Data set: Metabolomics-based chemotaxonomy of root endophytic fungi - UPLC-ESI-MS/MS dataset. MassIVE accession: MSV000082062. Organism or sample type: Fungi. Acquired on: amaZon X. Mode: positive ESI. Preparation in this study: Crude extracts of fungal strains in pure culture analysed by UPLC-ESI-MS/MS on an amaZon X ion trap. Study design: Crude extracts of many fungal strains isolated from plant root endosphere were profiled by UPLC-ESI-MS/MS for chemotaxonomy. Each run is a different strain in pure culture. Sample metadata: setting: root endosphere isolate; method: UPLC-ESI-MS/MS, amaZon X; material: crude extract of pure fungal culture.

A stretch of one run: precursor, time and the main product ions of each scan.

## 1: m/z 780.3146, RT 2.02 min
621.254: 86
620.566: 59
547.097: 41
539.923: 48
539.193: 44
538.914: 245
538.667: 66
538.382: 74
538.127: 104
537.972: 500
537.564: 49
495.075: 45
494.949: 195
494.297: 49
493.966: 1000
476.874: 65
475.931: 139
449.847: 63
365.716: 63

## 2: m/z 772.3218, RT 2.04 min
752.585: 40
622.055: 49
621.731: 48
621.519: 138
621.315: 83
621.054: 113
620.562: 60
569.014: 42
565.012: 42
561.925: 51
561.240: 40
560.158: 62
559.001: 48
558.761: 66
557.462: 46
557.182: 46
548.147: 56
539.203: 52
538.908: 179
538.132: 158
537.952: 702
537.121: 57
535.834: 45
531.282: 44
530.999: 189
530.012: 66
515.680: 66
494.917: 542
494.307: 81
494.086: 269
493.898: 1000
491.870: 55
485.909: 50
475.934: 184
391.861: 43

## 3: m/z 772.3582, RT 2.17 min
621.331: 174
621.107: 78
620.800: 47
565.149: 54
564.746: 80
563.525: 93
561.733: 43
561.086: 103
558.773: 98
557.281: 74
546.743: 89
540.044: 46
539.003: 145
538.330: 93
537.995: 438
536.838: 47
531.197: 56
528.998: 41
520.898: 44
495.883: 75
494.931: 184
494.171: 40
493.934: 1000
493.595: 114
486.014: 99
476.953: 56
475.852: 106
463.210: 44

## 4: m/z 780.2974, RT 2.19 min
626.321: 65
621.715: 139
621.407: 58
621.201: 117
589.866: 66
581.334: 76
570.959: 78
566.178: 99
562.351: 82
562.182: 68
547.463: 45
547.179: 60
546.615: 50
546.176: 121
545.111: 266
544.117: 42
539.822: 52
538.977: 263
538.086: 186
537.894: 335
528.959: 182
527.959: 44
494.959: 348
494.111: 107
493.953: 1000
449.803: 93
409.928: 54
333.928: 66

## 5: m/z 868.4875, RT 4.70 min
866.679: 58
866.441: 404
852.334: 59
851.393: 263
850.608: 142
850.426: 360
850.211: 45
848.328: 62
725.375: 301
725.007: 46
724.400: 629
723.650: 93
723.384: 893
722.560: 300
722.400: 1000
704.593: 42
576.153: 44
416.178: 108
415.074: 41
414.139: 490
397.116: 70
396.242: 82
396.056: 109
379.118: 241
378.353: 71
378.089: 604

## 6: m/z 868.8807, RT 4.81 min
852.376: 88
851.464: 118
850.658: 61
850.431: 431
835.459: 104
725.564: 138
725.307: 282
724.432: 678
723.737: 62
723.385: 479
722.386: 1000
720.303: 66
707.240: 53
706.303: 43
615.681: 88
578.428: 44
577.272: 96
545.709: 51
537.590: 40
525.084: 66
417.142: 93
416.170: 158
415.239: 77
414.121: 344
399.327: 44
398.139: 91
396.130: 53
378.151: 92
270.928: 46

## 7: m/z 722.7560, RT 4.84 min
706.460: 48
706.115: 56
705.378: 45
705.041: 41
704.428: 46
665.116: 137
635.178: 102
591.272: 63
576.238: 318
562.272: 62
561.418: 53
561.218: 493
560.252: 1000
528.163: 66
438.834: 64
426.115: 61
414.213: 205
399.122: 139
398.177: 165
380.152: 140
340.991: 99

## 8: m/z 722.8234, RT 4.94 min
562.274: 75
561.257: 402
560.443: 105
560.255: 1000
399.159: 198
398.171: 400
380.127: 95

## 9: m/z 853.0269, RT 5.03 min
708.395: 226
707.589: 49
707.393: 715
706.624: 112
706.397: 1000
399.152: 125
398.125: 192

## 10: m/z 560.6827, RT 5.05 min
399.078: 199
398.298: 101
398.116: 1000

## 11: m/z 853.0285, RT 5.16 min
709.406: 52
708.410: 216
707.612: 56
707.392: 693
706.660: 65
706.413: 1000
399.122: 116
398.140: 273
380.202: 42

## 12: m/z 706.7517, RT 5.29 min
628.147: 57
624.961: 54
562.323: 98
561.240: 426
560.322: 1000
559.201: 59
547.240: 48
481.179: 44
449.993: 68
399.071: 59
398.195: 369
381.210: 89
380.084: 64
363.336: 48
337.022: 44

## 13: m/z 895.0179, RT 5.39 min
877.399: 146
876.772: 241
864.584: 145
859.245: 153
847.241: 128
836.380: 237
835.570: 641
835.280: 212
834.480: 638
803.790: 122
770.868: 128
767.334: 141
765.305: 135
750.404: 104
749.320: 520
748.528: 174
748.391: 686
734.389: 264
717.216: 453
707.407: 442
706.586: 138
706.424: 1000
705.272: 109
697.043: 163
693.960: 127
675.303: 119
613.209: 157
584.743: 132
565.076: 355
562.049: 136
497.054: 201
491.209: 172
399.259: 173
399.094: 143
398.174: 734
380.041: 165

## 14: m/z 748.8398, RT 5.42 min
731.116: 244
729.992: 260
689.371: 631
688.441: 620
688.280: 872
658.928: 90
646.147: 63
638.835: 122
603.336: 87
602.375: 77
602.178: 88
591.116: 196
589.373: 624
588.445: 339
588.195: 875
561.379: 63
561.218: 290
560.325: 1000
560.020: 43
552.054: 276
549.937: 140
549.272: 123
542.254: 125
512.326: 138
504.022: 61
496.051: 41
451.022: 114
427.053: 463
426.007: 219
399.267: 385
398.052: 437
396.116: 166
381.209: 188
380.108: 675
366.178: 69

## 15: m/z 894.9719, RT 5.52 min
878.397: 57
874.982: 70
851.558: 44
836.407: 84
836.117: 67
835.535: 523
834.602: 301
834.384: 382
795.022: 50
765.434: 49
765.209: 47
750.328: 185
749.631: 96
749.337: 306
748.470: 685
736.421: 161
735.392: 612
734.389: 1000
723.365: 47
713.575: 64
708.291: 187
707.454: 72
706.609: 135
706.391: 233
648.053: 67
622.711: 51
591.553: 75
588.300: 71
584.397: 47
544.240: 49
400.178: 70
399.231: 59
398.128: 359
381.118: 97
380.176: 62
339.834: 69

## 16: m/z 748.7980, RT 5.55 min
730.239: 202
720.459: 520
709.424: 114
702.114: 129
689.397: 433
688.541: 58
688.211: 984
676.616: 833
667.896: 316
657.085: 177
644.299: 81
635.209: 334
628.429: 304
621.928: 482
614.677: 160
613.208: 317
610.273: 312
608.240: 448
602.115: 714
600.052: 134
590.210: 303
589.235: 91
588.326: 1000
551.017: 70
550.270: 159
534.051: 172
504.000: 464
488.683: 742
474.022: 805
461.977: 638
431.823: 49
395.741: 232

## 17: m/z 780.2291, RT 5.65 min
763.023: 126
621.221: 43
585.848: 73
567.786: 87
556.992: 54
555.772: 53
540.093: 48
539.024: 178
538.478: 162
538.037: 608
533.305: 48
527.972: 67
508.957: 253
508.504: 44
508.235: 48
507.938: 1000
495.838: 66
494.486: 43
493.900: 365
479.211: 55
478.834: 110
477.963: 82
463.931: 56
449.899: 60
431.960: 47
419.854: 52

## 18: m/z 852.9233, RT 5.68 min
839.522: 152
836.266: 118
835.241: 160
834.865: 79
833.137: 85
807.952: 217
806.913: 350
790.177: 78
785.209: 111
784.405: 56
772.240: 64
766.177: 64
736.054: 511
720.927: 57
708.307: 67
707.394: 746
706.609: 47
706.433: 1000
689.179: 67
678.368: 48
666.896: 71
612.117: 105
611.241: 80
610.022: 69
608.990: 154
568.209: 136
563.147: 191
553.022: 104
541.084: 152
506.928: 111
500.865: 79
488.146: 52
399.084: 84
398.144: 420
381.178: 163
366.209: 119

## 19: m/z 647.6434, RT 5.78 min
631.262: 75
630.216: 182
629.246: 1000
619.237: 136
612.216: 64
611.318: 62
604.238: 341
603.458: 86
603.214: 953
602.367: 49
601.214: 112
586.165: 113
585.157: 110
575.124: 44
558.203: 40
557.206: 228
506.139: 57
500.128: 77

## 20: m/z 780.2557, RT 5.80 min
762.991: 817
762.053: 72
750.704: 67
749.156: 338
712.426: 66
650.178: 300
633.405: 242
633.148: 378
631.022: 281
611.334: 237
608.960: 206
608.148: 571
605.897: 327
602.179: 665
570.365: 583
565.027: 472
554.147: 1000
545.116: 302
538.923: 55
521.272: 309
453.835: 181

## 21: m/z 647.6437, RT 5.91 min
631.301: 65
630.274: 238
629.282: 1000
619.451: 55
619.239: 204
612.134: 43
611.279: 123
605.247: 51
604.262: 436
603.220: 964
602.296: 83
601.218: 213
586.171: 58
585.203: 65
583.224: 58
576.257: 46
575.368: 81
558.239: 61
557.183: 235
506.115: 41
500.188: 82

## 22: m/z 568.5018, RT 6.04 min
551.191: 59
550.171: 178
532.324: 40
532.099: 140
509.108: 42
508.325: 61
508.106: 311
497.203: 160
491.078: 40
490.156: 105
480.130: 177
479.104: 1000
473.046: 46
472.147: 123
464.189: 53
446.109: 50
438.031: 122
437.074: 156
420.072: 168
419.087: 671
408.003: 130
393.056: 82
359.016: 135
318.941: 69

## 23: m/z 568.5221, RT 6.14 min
551.138: 357
550.240: 121
533.022: 387
510.084: 415
508.075: 235
487.958: 104
480.290: 128
479.959: 1000
479.053: 969
472.083: 97
470.147: 232
464.022: 135
446.115: 102
436.941: 845
420.106: 147
419.196: 153
418.866: 782
401.020: 101
393.101: 368
391.241: 128
375.021: 100
248.865: 144

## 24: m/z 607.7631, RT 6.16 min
591.241: 111
590.206: 278
589.225: 1000
393.037: 67

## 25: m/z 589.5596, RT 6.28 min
572.289: 62
561.217: 52
394.001: 210
392.978: 415
381.016: 110
322.972: 150
322.004: 1000
321.400: 174
320.820: 40
293.011: 99
269.072: 44
209.011: 125
180.957: 100

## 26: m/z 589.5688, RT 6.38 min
573.085: 58
556.927: 53
545.838: 151
506.076: 168
505.302: 48
500.022: 154
394.149: 83
394.012: 346
393.038: 455
392.812: 1000
382.147: 75
380.977: 97
380.772: 110
335.974: 106
321.942: 392
294.021: 96
292.804: 93
209.033: 166
194.927: 43
180.959: 58
169.209: 51

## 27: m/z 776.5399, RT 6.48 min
759.333: 427
758.826: 68
758.299: 1000
757.977: 273
757.309: 78
741.382: 406
740.389: 750
732.192: 62
731.278: 102
415.937: 89
414.998: 314
397.058: 75

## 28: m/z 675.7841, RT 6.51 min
658.323: 609
657.409: 1000
655.959: 73
648.367: 61
647.434: 120
647.240: 114
640.334: 143
639.295: 345
633.520: 58
632.168: 419
631.291: 664
630.469: 96
630.261: 139
629.366: 190
613.409: 377
613.151: 90
603.334: 62
585.498: 69
585.160: 127
577.260: 162
573.243: 122
572.053: 86
534.147: 189
531.709: 179
530.147: 186
521.210: 91
518.209: 105
513.053: 74
500.105: 244
491.209: 89
455.053: 76
445.115: 94
402.115: 61
398.741: 66
316.958: 87
281.085: 205

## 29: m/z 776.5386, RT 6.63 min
760.584: 186
760.085: 181
759.273: 350
758.260: 682
757.435: 181
757.210: 169
750.443: 98
749.250: 243
740.387: 1000
722.585: 102
714.459: 203
701.054: 284
698.963: 96
687.149: 98
686.272: 413
673.991: 161
634.335: 340
616.459: 121
599.334: 318
595.178: 101
552.053: 162
533.024: 207
529.865: 109
520.978: 461
458.740: 98
431.928: 114
415.834: 355
414.834: 171
413.944: 201
403.973: 555
399.994: 104
389.897: 181
354.004: 314
352.022: 263
332.990: 183
293.928: 236

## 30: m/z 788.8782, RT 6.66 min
771.619: 87
771.389: 315
770.406: 504
762.520: 102
761.456: 332
760.486: 428
745.448: 271
744.423: 220
743.507: 381
717.555: 104
676.375: 232
675.335: 219
657.376: 165
647.222: 150
637.209: 88
609.211: 1000
602.423: 224
591.305: 213
584.334: 108
581.301: 160
579.272: 119
576.138: 92
564.241: 112
548.174: 116
547.168: 93
515.147: 87
495.991: 104
473.209: 112
435.053: 143
394.013: 118
389.022: 90
384.915: 93
382.091: 99
350.118: 158
298.099: 120
295.928: 104

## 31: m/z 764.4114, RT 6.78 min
748.147: 148
747.090: 597
746.382: 64
746.122: 1000
745.270: 228
744.243: 144
730.165: 247
729.139: 466
728.109: 868
712.180: 100
711.110: 397
710.084: 749
704.189: 43
703.152: 53
693.119: 68
692.051: 106
685.116: 97
684.091: 139
667.091: 57
666.120: 112
646.009: 53

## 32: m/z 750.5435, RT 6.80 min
734.144: 117
733.133: 510
732.166: 731
731.185: 47
716.159: 161
715.168: 569
714.163: 1000
707.232: 61
698.144: 47
697.168: 238
696.118: 461
689.109: 159
688.144: 82
679.081: 41
678.156: 78
671.142: 88
670.191: 102
385.960: 51
384.886: 50

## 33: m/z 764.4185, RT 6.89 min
747.278: 317
746.027: 1000
745.280: 194
730.122: 171
728.964: 140
727.925: 291
727.302: 87
711.098: 415
710.217: 373
709.857: 216
702.116: 82
700.750: 220
685.113: 397
666.266: 85
666.056: 189
646.397: 100
643.209: 153
632.960: 175
632.178: 113
629.091: 308
611.240: 97
591.428: 256
587.929: 189
582.084: 132
577.241: 114
560.209: 170
555.959: 82
553.052: 143
475.085: 86
466.025: 152
463.834: 179
439.834: 198
421.991: 181
368.897: 101
364.990: 126
359.891: 243

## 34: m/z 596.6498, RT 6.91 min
579.236: 42
578.244: 112
560.207: 108
537.188: 122
536.212: 415
518.210: 86
516.237: 42
500.173: 80
498.157: 54
497.122: 205
480.123: 258
479.132: 1000
437.083: 176
436.105: 158
420.110: 161
419.097: 637
359.109: 62
319.069: 101

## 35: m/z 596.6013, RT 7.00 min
579.211: 87
578.286: 168
578.089: 150
560.216: 325
537.249: 259
536.143: 492
525.303: 127
518.022: 90
517.272: 85
516.088: 127
501.084: 94
497.119: 248
481.115: 94
480.104: 214
479.367: 116
479.048: 526
476.991: 95
475.197: 99
467.146: 76
466.135: 150
465.054: 76
456.178: 93
446.983: 105
438.119: 137
437.001: 303
436.116: 165
420.232: 175
419.949: 248
419.118: 1000
394.160: 212
393.043: 76
375.120: 190
374.178: 84
320.012: 187
318.978: 141
223.084: 112

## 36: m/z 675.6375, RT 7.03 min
659.289: 84
658.258: 302
657.328: 772
648.225: 137
647.341: 92
647.086: 59
640.152: 65
639.328: 154
633.408: 71
632.193: 216
631.273: 1000
630.194: 99
629.312: 104
613.243: 173
585.264: 246
568.365: 74
550.113: 144
534.055: 63
528.267: 82
518.137: 42
501.208: 48
501.052: 57
472.147: 55
461.003: 53
446.960: 52
365.991: 78
310.960: 58
308.839: 52

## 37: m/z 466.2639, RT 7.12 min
448.040: 447
422.022: 358
404.147: 518
289.866: 494
253.940: 1000
241.865: 520
225.052: 181
223.957: 130
193.147: 175
169.963: 104
149.116: 138

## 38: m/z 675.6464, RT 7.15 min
660.335: 111
659.304: 121
657.996: 156
657.585: 119
657.290: 1000
656.947: 92
640.241: 226
632.367: 370
631.254: 904
630.194: 132
629.231: 104
626.178: 129
622.149: 156
613.348: 104
613.202: 467
612.803: 203
612.303: 190
611.178: 128
585.340: 227
581.117: 193
574.835: 290
569.063: 155
551.062: 150
541.397: 93
534.086: 118
520.031: 155
513.741: 95
512.420: 208
492.971: 208
492.052: 98
458.865: 106
450.990: 260
441.742: 114
436.803: 168
382.741: 125
250.990: 117

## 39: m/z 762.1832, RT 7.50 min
619.059: 125
537.019: 261
535.999: 1000
533.975: 68
506.990: 44
505.989: 258

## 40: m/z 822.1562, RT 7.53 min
805.344: 95
804.270: 95
793.172: 160
792.232: 494
791.806: 45
791.207: 904
784.267: 90
776.867: 46
763.131: 59
743.187: 70
720.168: 51
654.083: 41
653.776: 79
595.995: 60
595.016: 147
594.194: 62
592.242: 44
591.551: 55
567.312: 40
566.998: 172
566.075: 1000
563.994: 85
522.040: 64
519.023: 42
462.537: 43
455.114: 42
451.742: 43
449.910: 44
